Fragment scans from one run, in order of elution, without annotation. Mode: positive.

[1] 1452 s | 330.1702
70.0659 (1000)
91.0549 (245)
187.1120 (175)
149.0235 (131)
215.1069 (120)
116.0710 (119)
330.1698 (69)
209.1049 (61)
159.1170 (56)
98.9847 (44)
145.1013 (34)
71.0693 (33)

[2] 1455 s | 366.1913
116.0710 (1000)
70.0659 (724)
191.1069 (154)
173.0964 (105)
163.1120 (90)
234.1255 (88)
205.1227 (71)
175.0756 (69)
187.1120 (67)
117.0743 (62)
366.1911 (56)
145.1015 (51)
88.0763 (48)
215.1071 (44)
320.1857 (35)
71.0693 (33)
189.1277 (32)
187.0755 (32)
159.1169 (25)
135.1172 (24)
159.0809 (24)
149.0963 (22)
197.0960 (22)

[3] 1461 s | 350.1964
116.0709 (1000)
70.0659 (477)
74.0972 (463)
217.1225 (140)
189.1275 (136)
175.1119 (118)
350.1957 (84)
117.0742 (54)
177.0912 (53)
157.1014 (41)
171.1168 (39)
235.1331 (38)
332.1851 (37)
102.0554 (32)
199.1119 (28)
71.0693 (28)
173.0963 (25)
147.0806 (25)
161.1327 (20)

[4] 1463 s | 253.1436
189.1277 (1000)
217.1227 (854)
175.1121 (663)
177.0913 (553)
171.1171 (321)
161.1327 (269)
157.1015 (255)
199.1121 (232)
235.1333 (222)
161.0964 (182)
173.0963 (132)
190.1310 (126)
83.0499 (116)
218.1260 (104)
133.1015 (90)
150.0269 (88)
147.0806 (84)
147.1171 (83)
197.1176 (70)
149.0236 (68)
119.0861 (68)
176.1154 (66)
95.0862 (62)
178.0947 (56)
163.1120 (53)
145.1016 (51)
189.0915 (48)
81.0707 (46)
107.0862 (43)
109.1017 (41)
156.0937 (41)
193.1228 (39)
143.0859 (39)
142.0781 (37)
105.0704 (36)
172.1206 (36)

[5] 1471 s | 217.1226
69.0707 (1000)
111.1173 (947)
217.1227 (219)
89.0604 (185)
189.1277 (158)
171.1171 (125)
129.1277 (97)
161.0964 (80)
188.0836 (73)
73.0656 (72)
189.0917 (61)
83.0499 (60)
199.1121 (59)
129.0703 (56)
71.0864 (51)
61.0405 (48)
83.0863 (46)
147.0806 (46)
85.1019 (42)
95.0862 (42)
175.1120 (41)
161.1328 (40)
112.1206 (40)
119.0860 (39)
57.0708 (37)
71.0500 (37)
156.0937 (36)
155.0704 (34)
173.0812 (34)
111.0446 (33)
157.1015 (33)
143.0859 (32)
74.0972 (26)
67.0551 (25)
70.0741 (25)
128.9511 (24)

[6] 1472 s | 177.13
149.0235 (1000)
128.9511 (393)
177.1276 (220)
135.9456 (206)
114.9719 (113)
96.9615 (101)
158.9616 (97)
150.0269 (87)
59.0500 (78)
107.9509 (71)
146.9615 (45)
101.0603 (35)
159.9460 (32)
159.0807 (32)
90.9484 (31)
55.9353 (30)
131.0858 (29)
159.1171 (24)
141.0548 (24)
88.9691 (22)

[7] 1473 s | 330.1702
70.0659 (1000)
91.0549 (193)
187.1120 (151)
116.0710 (106)
149.0235 (103)
215.1069 (87)
330.1698 (73)
209.1048 (47)
159.1170 (47)
71.0693 (39)
98.9847 (33)
145.1013 (32)
233.1174 (21)

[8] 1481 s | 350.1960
116.0711 (1000)
70.0660 (490)
74.0973 (478)
189.1277 (150)
217.1228 (143)
350.1966 (131)
332.1861 (81)
175.1121 (76)
171.1171 (60)
117.0744 (48)
199.1122 (39)
235.1335 (32)
165.0913 (31)
177.0912 (28)
157.1015 (24)
119.0860 (22)

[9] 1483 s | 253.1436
189.1277 (1000)
217.1227 (844)
175.1120 (632)
177.0913 (551)
171.1171 (282)
161.1327 (249)
235.1332 (233)
199.1121 (228)
157.1015 (227)
161.0964 (189)
173.0964 (140)
83.0499 (115)
190.1311 (93)
147.1170 (90)
147.0806 (85)
119.0859 (82)
218.1261 (80)
133.1015 (77)
163.1120 (75)
176.1155 (60)
145.1013 (50)
150.0270 (50)
156.0937 (49)
95.0862 (48)
142.0779 (47)
189.0915 (46)
193.1227 (45)
143.0858 (41)
197.1176 (41)
178.0945 (39)
149.0236 (37)
149.0964 (36)
74.0973 (36)
109.0653 (36)
133.0650 (35)
131.0858 (34)

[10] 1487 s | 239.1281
163.0755 (1000)
105.0340 (896)
103.0759 (680)
59.0500 (617)
74.0972 (159)
91.0549 (159)
89.0604 (130)
147.1017 (104)
164.0789 (74)
195.1230 (63)
223.1542 (61)
119.0859 (58)
133.0862 (56)
81.0706 (45)
95.0861 (42)
109.1016 (40)
106.0374 (39)
221.0845 (37)
149.0600 (29)
69.0707 (28)
57.0708 (28)
107.0861 (28)
123.0807 (27)
221.1177 (27)
123.0446 (25)
183.1018 (21)
83.0862 (21)
123.1172 (21)
221.1537 (20)

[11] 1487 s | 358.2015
91.0549 (1000)
149.0235 (791)
115.0393 (443)
87.0447 (231)
95.0862 (119)
71.0863 (106)
57.0707 (99)
74.0972 (83)
83.0862 (67)
69.0706 (65)
92.0582 (62)
81.0706 (61)
97.1018 (57)
213.1852 (54)
150.0267 (53)
109.1016 (51)
135.1170 (51)
67.0550 (45)
70.0659 (43)
133.0497 (43)
201.1272 (42)
173.1329 (39)
265.2529 (25)
121.1016 (25)
116.0709 (25)
148.9940 (24)
107.0859 (23)
250.1889 (23)
85.1018 (21)
86.0971 (21)
123.1172 (20)
93.0704 (20)

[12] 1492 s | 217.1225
111.1173 (1000)
69.0707 (988)
217.1226 (196)
89.0603 (171)
189.1275 (126)
129.1276 (102)
171.1170 (101)
161.0962 (85)
199.1120 (80)
189.0914 (70)
73.0656 (69)
71.0863 (63)
129.0701 (61)
188.0835 (59)
83.0862 (52)
95.0861 (50)
57.0708 (48)
157.1014 (48)
61.0405 (46)
161.1325 (46)
112.1205 (44)
175.1119 (43)
155.0704 (40)
147.0806 (40)
83.0499 (39)
85.1018 (37)
173.0811 (36)
111.0444 (34)
67.0550 (33)
119.0858 (32)
143.0857 (32)
74.0972 (30)
71.0499 (29)
128.9509 (26)
109.1016 (24)
70.0740 (24)

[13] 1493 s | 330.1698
70.0660 (1000)
91.0549 (137)
187.1121 (133)
116.0711 (79)
215.1071 (78)
330.1700 (72)
149.0236 (68)
71.0693 (39)
159.1171 (39)
209.1051 (32)
145.1014 (24)
98.9848 (23)

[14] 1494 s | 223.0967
149.0235 (1000)
177.0548 (193)
103.0759 (101)
59.0500 (92)
150.0268 (70)

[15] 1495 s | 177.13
149.0235 (1000)
128.9510 (332)
177.1276 (212)
135.9455 (167)
114.9719 (104)
150.0268 (94)
96.9615 (85)
59.0500 (85)
158.9615 (80)
107.9509 (70)
146.9615 (36)
159.0806 (34)
101.0602 (31)
131.0858 (29)
159.9460 (28)
55.9353 (27)
90.9483 (25)
159.1170 (23)
141.0548 (22)
88.9691 (21)

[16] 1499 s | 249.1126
161.0963 (1000)
118.0781 (291)
150.0677 (220)
231.1019 (196)
160.1248 (188)
189.0912 (181)
203.1068 (173)
176.1199 (101)
133.1014 (87)
162.0997 (58)
175.1120 (55)
207.1019 (54)
249.1125 (48)
158.9615 (47)
61.0405 (45)
81.0706 (39)
95.0860 (36)
59.0500 (33)
232.1053 (32)
125.0906 (31)
231.1382 (30)
124.0873 (29)
177.9673 (29)
128.9510 (29)
185.0963 (28)
109.1016 (28)
83.0863 (27)
57.0708 (26)
213.1125 (25)
74.0972 (25)
137.0599 (25)
179.1067 (24)
107.0860 (24)
105.0704 (24)
133.0650 (24)
93.0705 (24)

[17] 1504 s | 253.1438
189.1277 (1000)
217.1227 (842)
175.1120 (659)
177.0913 (550)
171.1171 (291)
161.1327 (250)
157.1015 (245)
235.1332 (244)
199.1121 (224)
161.0963 (210)
173.0964 (126)
190.1310 (115)
218.1261 (114)
83.0499 (109)
147.1170 (83)
147.0807 (83)
133.1014 (81)
176.1154 (67)
145.1015 (66)
163.1120 (64)
119.0860 (63)
178.0946 (61)
156.0937 (41)
193.1226 (41)
189.0915 (40)
142.0779 (39)
143.0857 (37)
74.0973 (37)
109.0652 (35)
188.0834 (34)
160.0885 (34)
95.0862 (33)
131.0858 (33)
133.0651 (33)
236.1365 (32)
149.0963 (31)

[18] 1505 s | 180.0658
105.0341 (1000)
180.0658 (954)
94.0658 (779)
89.0604 (586)
107.0708 (403)
163.1331 (341)
123.0445 (292)
59.0501 (259)
161.0964 (247)
136.0759 (244)
119.0860 (220)
121.1016 (150)
162.0553 (149)
73.0292 (142)
69.0707 (131)
138.0552 (131)
101.0967 (116)
121.0652 (116)
163.0756 (112)
135.1172 (102)
163.1121 (99)
79.0550 (99)
123.0808 (94)
107.0861 (89)
83.0863 (88)
131.9508 (86)
95.0862 (83)
163.9405 (77)
81.0706 (74)
163.1482 (70)
161.9452 (70)
93.0705 (69)
57.0708 (68)
107.9510 (63)
95.0498 (61)
109.1018 (60)

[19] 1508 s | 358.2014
91.0549 (1000)
149.0236 (767)
115.0395 (526)
87.0448 (242)
71.0864 (135)
57.0708 (119)
95.0864 (115)
81.0707 (107)
109.1016 (97)
74.0972 (90)
69.0707 (71)
83.0862 (62)
213.1853 (61)
173.1327 (59)
92.0582 (58)
133.0499 (58)
121.1015 (52)
88.0764 (50)
70.0660 (50)
116.0710 (49)
86.0972 (48)
150.0269 (48)
135.1172 (47)
97.1018 (46)
93.0706 (28)
201.1274 (28)
67.0550 (27)
215.1068 (27)
202.8027 (24)
292.0365 (23)
265.2531 (23)
119.0858 (22)
341.0947 (22)

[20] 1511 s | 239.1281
103.0759 (1000)
163.0756 (778)
105.0340 (708)
59.0500 (698)
147.1018 (143)
91.0549 (123)
89.0604 (112)
223.1544 (82)
195.1231 (70)
133.0862 (70)
164.0790 (69)
74.0972 (47)
119.0859 (41)
95.0862 (40)
106.0374 (38)
149.0601 (31)
81.0707 (28)
109.1017 (27)
221.1174 (26)
107.0861 (24)
183.1019 (22)

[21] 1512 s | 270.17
217.1226 (1000)
235.1332 (847)
189.1277 (706)
177.0912 (467)
175.1120 (333)
253.1438 (195)
218.1260 (145)
199.1120 (125)
171.1171 (122)
157.1015 (118)
236.1365 (105)
173.0964 (80)
190.1310 (80)
107.0497 (75)
161.1327 (75)
161.0964 (61)
178.0500 (43)
83.0499 (41)
95.0863 (40)
178.0947 (37)
69.0707 (37)
176.1153 (36)
211.0426 (34)
119.0860 (31)
74.0973 (31)
147.1170 (30)
254.1475 (29)
133.1014 (27)
193.1227 (27)
81.0706 (26)
71.0864 (25)
83.0862 (25)
97.1018 (22)
109.1016 (22)
147.0806 (22)
189.0914 (22)

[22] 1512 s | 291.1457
102.0556 (1000)
126.0666 (732)
144.0771 (275)
291.1456 (193)
102.0668 (178)
273.1351 (132)
131.0495 (112)
74.0973 (83)
219.1747 (77)
125.0826 (66)
151.1119 (56)
119.0860 (51)
221.1172 (40)
162.0876 (38)
255.1243 (36)
197.1174 (36)
127.1123 (36)
145.1015 (35)
95.0862 (35)
193.1228 (34)
127.0701 (33)
103.0589 (32)
109.1018 (32)
237.1855 (32)
148.0759 (31)
173.1329 (30)
201.1642 (28)
133.1015 (26)
147.1170 (24)
89.0604 (23)
107.0863 (23)
81.0707 (23)
203.1070 (21)
220.1783 (20)

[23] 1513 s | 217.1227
69.0707 (1000)
111.1173 (968)
217.1226 (257)
89.0604 (174)
189.1277 (168)
171.1170 (100)
129.1277 (96)
199.1120 (93)
161.0964 (77)
175.1121 (74)
161.1327 (72)
189.0915 (70)
73.0656 (59)
71.0863 (59)
157.1015 (57)
188.0835 (56)
83.0863 (56)
95.0861 (51)
147.0806 (48)
112.1206 (47)
83.0498 (46)
129.0701 (45)
119.0859 (45)
57.0708 (43)
61.0405 (43)
173.0810 (40)
143.0858 (38)
71.0500 (38)
155.0706 (36)
111.0445 (33)
74.0972 (32)
85.1019 (31)
70.0741 (29)
128.9510 (28)
156.0936 (27)
133.1015 (26)

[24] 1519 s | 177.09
149.0235 (1000)
128.9510 (434)
135.9455 (217)
114.9719 (113)
96.9615 (106)
158.9615 (103)
59.0500 (92)
150.0268 (85)
177.0911 (77)
107.9509 (71)
146.9614 (51)
141.0547 (47)
101.0602 (37)
159.0806 (36)
55.9353 (31)
131.0857 (27)
159.9460 (26)
90.9483 (25)
88.9690 (24)
159.1170 (23)
153.9560 (21)
117.9352 (20)

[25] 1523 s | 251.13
149.0235 (1000)
120.0573 (215)
152.0470 (170)
59.0500 (146)
177.0548 (125)
150.0269 (80)
163.0755 (65)
205.1226 (56)
187.1120 (50)
74.0972 (42)
133.1014 (42)
107.0497 (37)
233.1174 (36)
101.0602 (32)
175.1120 (32)
145.1012 (31)
159.1172 (31)
173.0963 (29)
161.0961 (28)
203.1068 (27)
95.0861 (26)
162.0986 (25)
105.0340 (24)
139.0392 (24)
233.1902 (23)
98.9847 (22)
194.9409 (22)
81.0706 (20)

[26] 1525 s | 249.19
161.0963 (1000)
118.0781 (309)
150.0678 (250)
160.1249 (217)
231.1019 (198)
189.0912 (178)
203.1069 (167)
176.1199 (101)
133.1015 (96)
162.0997 (87)
231.1381 (55)
175.1120 (52)
74.0972 (42)
158.9615 (42)
61.0405 (40)
207.1021 (39)
81.0706 (38)
59.0500 (37)
95.0863 (36)
147.0442 (35)
185.0964 (35)
213.1275 (34)
232.1053 (33)
128.9511 (32)
177.9674 (32)
145.1013 (31)
88.0763 (30)
124.0872 (29)
135.0806 (29)
119.0860 (28)
83.0862 (28)
151.0757 (28)
105.0705 (28)
105.0341 (28)
147.0806 (27)
213.1126 (27)

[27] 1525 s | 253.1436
189.1276 (1000)
217.1225 (874)
175.1119 (667)
177.0912 (540)
171.1170 (313)
161.1326 (269)
199.1120 (228)
157.1014 (219)
235.1331 (217)
161.0963 (197)
173.0963 (144)
190.1309 (122)
83.0498 (121)
218.1259 (110)
147.1170 (85)
147.0806 (82)
133.1014 (69)
176.1153 (68)
145.1013 (64)
163.1118 (63)
119.0859 (59)
178.0945 (52)
193.1227 (44)
156.0936 (41)
189.0916 (40)
143.0857 (40)
142.0779 (38)
172.1203 (36)
133.0650 (35)
160.0886 (32)
107.0860 (30)
159.0806 (29)
131.0858 (28)
109.0652 (28)
149.0963 (27)
236.1363 (26)

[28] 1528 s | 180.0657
180.0657 (1000)
94.0657 (871)
105.0340 (583)
89.0604 (344)
136.0759 (260)
107.0707 (219)
123.0444 (180)
162.0551 (177)
163.1331 (170)
119.0859 (140)
161.0963 (140)
59.0500 (131)
138.0551 (115)
69.0707 (112)
101.0966 (102)
109.1017 (87)
121.1015 (82)
73.0292 (78)
121.0652 (67)
131.9506 (66)
163.0754 (63)
79.0550 (61)
123.0808 (57)
135.1170 (55)
163.1482 (52)
107.9509 (50)
163.9404 (50)
83.0862 (50)
95.0497 (49)
163.1119 (48)
95.0861 (47)
107.0860 (45)
95.0691 (43)
67.0551 (42)
93.0705 (40)
106.0374 (38)

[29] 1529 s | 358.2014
91.0548 (1000)
149.0235 (763)
115.0393 (509)
87.0447 (336)
71.0863 (121)
95.0861 (119)
116.0709 (110)
74.0972 (103)
57.0708 (95)
67.0551 (84)
69.0707 (82)
86.0971 (81)
83.0862 (69)
121.1014 (69)
109.1017 (67)
81.0705 (67)
213.1850 (61)
70.0659 (59)
200.1394 (58)
119.0859 (57)
283.2633 (52)
88.0762 (51)
150.0268 (49)
201.1277 (49)
173.1324 (49)
72.0816 (30)
292.0259 (29)
250.1885 (29)
133.0498 (29)
97.1018 (27)
116.0428 (25)
148.9910 (24)
215.1064 (24)
135.1169 (23)
93.0705 (22)
107.0859 (22)

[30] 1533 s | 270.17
217.1227 (1000)
235.1332 (817)
189.1277 (678)
177.0913 (463)
175.1121 (308)
253.1438 (191)
199.1121 (121)
218.1260 (118)
171.1171 (112)
236.1366 (110)
157.1015 (100)
173.0965 (82)
161.1328 (80)
190.1310 (75)
161.0964 (60)
107.0497 (45)
178.0945 (41)
176.1154 (33)
83.0499 (31)
193.1226 (30)
178.0502 (26)
147.0807 (25)
254.1472 (25)
147.1170 (24)
163.1121 (24)
119.0860 (23)
133.1015 (21)

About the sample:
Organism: Aspergillus aculeatus
MS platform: Q Exactive
Title: FAC-MS A terreus
Repository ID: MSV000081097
